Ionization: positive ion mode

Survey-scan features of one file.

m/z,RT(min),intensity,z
645.599,17.66,4.2e1,-
720.716,17.66,4.0e1,-
570.589,17.66,3.4e1,-
1074.726,17.66,3.2e1,-
923.790,17.66,2.7e1,-
1081.779,17.66,1.9e1,-
157.081,17.67,4.6e1,-
611.621,17.67,4.5e1,-
938.756,17.67,4.5e1,-
673.878,17.67,4.2e1,-
535.485,17.67,4.0e1,-
714.686,17.67,3.8e1,-
1006.740,17.67,3.7e1,-
542.537,17.67,3.6e1,-
143.064,17.67,1.7e1,-
676.664,17.67,7.8e1,-
692.686,17.67,6.3e1,-
661.627,17.67,5.3e1,-
560.515,17.67,5.3e1,-
534.498,17.67,5.3e1,-
706.704,17.67,5.0e1,-
734.789,17.67,4.9e1,-
587.516,17.67,3.7e1,-
511.495,17.67,2.9e1,-
446.885,17.67,1.9e1,-
593.567,17.68,7.6e1,-
577.529,17.68,6.2e1,-
1246.744,17.68,4.2e1,1
530.463,17.68,2.6e1,-
703.859,17.68,2.5e1,-
597.483,17.68,2.5e1,-
933.503,17.68,2.0e1,-
540.535,17.69,7.5e1,-
560.505,17.69,5.4e1,-
734.765,17.69,4.8e1,-
413.266,17.69,4.1e1,-
569.446,17.69,2.3e1,-
839.822,17.69,2.1e1,-
690.664,17.70,6.5e1,-
702.665,17.70,5.1e1,-
523.495,17.70,3.8e1,-
703.659,17.70,3.7e1,-
486.497,17.70,1.9e1,-
605.570,17.71,7.2e1,-
651.645,17.71,6.0e1,-
853.466,17.71,2.5e1,-
725.621,17.71,2.4e1,-
637.620,17.72,6.7e1,-
688.660,17.72,6.3e1,-
689.674,17.72,5.0e1,-
558.488,17.72,4.5e1,-
547.489,17.72,3.9e1,-
447.893,17.72,3.7e1,-
533.472,17.72,3.3e1,-
819.757,17.72,2.3e1,-
567.544,17.72,7.5e1,-
623.605,17.72,6.1e1,-
700.655,17.72,6.0e1,1
553.546,17.72,6.0e1,-
611.610,17.72,5.1e1,-
575.520,17.72,5.0e1,-
1216.736,17.72,4.1e1,-
741.868,17.72,3.8e1,-
640.561,17.72,3.7e1,-
798.497,17.72,3.3e1,-
938.733,17.72,2.9e1,-
514.513,17.72,2.7e1,-
509.486,17.72,2.4e1,-
468.437,17.72,1.7e1,-
658.618,17.73,7.5e1,-
631.580,17.73,7.0e1,-
615.548,17.73,5.8e1,-
718.694,17.73,5.8e1,-
670.606,17.73,5.4e1,-
613.540,17.73,4.2e1,-
735.730,17.73,3.5e1,-
484.478,17.73,3.0e1,-
756.705,17.73,2.7e1,-
338.336,17.73,2.0e1,-
741.677,17.73,1.9e1,-
579.551,17.74,7.9e1,-
265.959,17.74,7.7e1,-
652.660,17.74,6.8e1,-
797.518,17.74,6.1e1,-
551.523,17.74,5.3e1,-
716.697,17.74,4.7e1,-
691.677,17.74,4.2e1,-
506.455,17.74,3.8e1,-
556.577,17.74,3.4e1,-
129.987,17.74,3.2e1,-
710.652,17.74,2.9e1,-
787.810,17.74,2.6e1,-
1013.826,17.74,1.8e1,-
635.609,17.75,7.7e1,-
603.548,17.75,6.5e1,-
704.684,17.75,6.1e1,-
647.605,17.75,6.0e1,-
586.516,17.75,6.0e1,-
684.628,17.75,5.5e1,-
601.528,17.75,5.3e1,-
673.624,17.75,4.8e1,-
537.899,17.75,3.6e1,-
763.512,17.75,3.1e1,-
497.482,17.75,1.9e1,-
656.595,17.76,6.6e1,1
678.663,17.76,6.1e1,-
686.642,17.76,5.7e1,-
661.611,17.76,5.5e1,-
659.617,17.76,5.0e1,-
494.464,17.76,4.4e1,-
523.489,17.76,4.2e1,-
694.707,17.76,3.9e1,-
559.489,17.76,3.5e1,-
528.532,17.76,3.4e1,-
730.718,17.76,3.3e1,-
447.902,17.76,2.6e1,-
507.463,17.76,2.3e1,-
1006.730,17.76,1.9e1,-
723.732,17.76,1.8e1,-
574.521,17.77,7.9e1,-
536.503,17.77,7.7e1,-
643.577,17.77,6.4e1,-
534.495,17.77,6.1e1,-
546.493,17.77,6.1e1,-
587.522,17.77,5.0e1,-
677.657,17.77,4.6e1,-
561.501,17.77,4.6e1,-
535.490,17.77,3.9e1,-
495.459,17.77,2.3e1,-
493.430,17.77,2.2e1,-
107.964,17.77,1.4e1,-
607.578,17.78,7.7e1,-
510.494,17.78,6.3e1,-
115.084,17.78,6.2e1,-
617.568,17.78,6.0e1,-
537.505,17.78,5.6e1,-
532.473,17.78,4.4e1,-
548.508,17.78,7.1e1,-
642.584,17.78,6.2e1,-
522.488,17.78,6.0e1,-
654.612,17.78,5.8e1,-
553.535,17.78,5.6e1,-
512.507,17.78,5.0e1,-
492.449,17.78,2.8e1,-
530.830,17.78,2.0e1,-
527.847,17.80,6.3e1,-
103.505,17.82,5.4e1,-
416.792,17.82,5.1e1,-
462.817,17.83,7.2e1,-
178.989,17.83,4.3e1,-
126.963,17.83,5.8e1,-
301.890,17.83,4.6e1,-
203.966,17.83,2.7e1,-
169.974,17.84,6.4e1,-
408.775,17.84,4.7e1,-
140.998,17.85,2.9e1,-
112.957,17.86,7.7e1,-
165.983,17.87,5.7e1,-
358.810,17.87,4.9e1,-
213.884,17.88,7.7e1,-
174.950,17.89,4.9e1,-
365.781,17.89,1.2e1,-
201.974,17.89,7.3e1,-
294.862,17.89,4.2e1,-
156.961,17.90,5.2e1,-
419.787,17.90,1.6e1,-
117.933,17.91,4.0e1,-
260.875,17.91,3.1e1,-
171.991,17.92,5.5e1,-
299.892,17.92,4.3e1,-
163.990,17.92,3.0e1,-
363.787,17.92,3.0e1,-
122.961,17.92,1.7e1,-
127.452,17.92,1.6e1,-
246.860,17.93,6.8e1,-
159.962,17.93,6.0e1,-
171.989,17.93,5.9e1,-
110.517,17.93,3.9e1,-
115.967,17.93,3.6e1,-
125.963,17.93,2.4e1,-
109.015,17.93,1.6e1,-
414.742,17.94,5.9e1,-
142.962,17.94,7.2e1,-
500.754,17.94,3.0e1,-
133.972,17.94,2.2e1,-
455.758,17.95,3.1e1,-
210.922,17.96,5.5e1,-
185.913,17.96,2.9e1,-
139.962,17.97,5.6e1,-
350.863,17.97,3.9e1,-
426.845,17.97,2.6e1,-
134.471,17.97,1.7e1,-
206.426,17.97,1.5e1,-
111.520,17.97,1.3e1,-
173.946,17.97,1.2e1,-
693.606,17.97,1.2e1,-
147.966,17.98,6.8e1,-
309.838,17.98,3.7e1,-
300.895,17.98,2.8e1,-
194.917,17.98,2.0e1,-
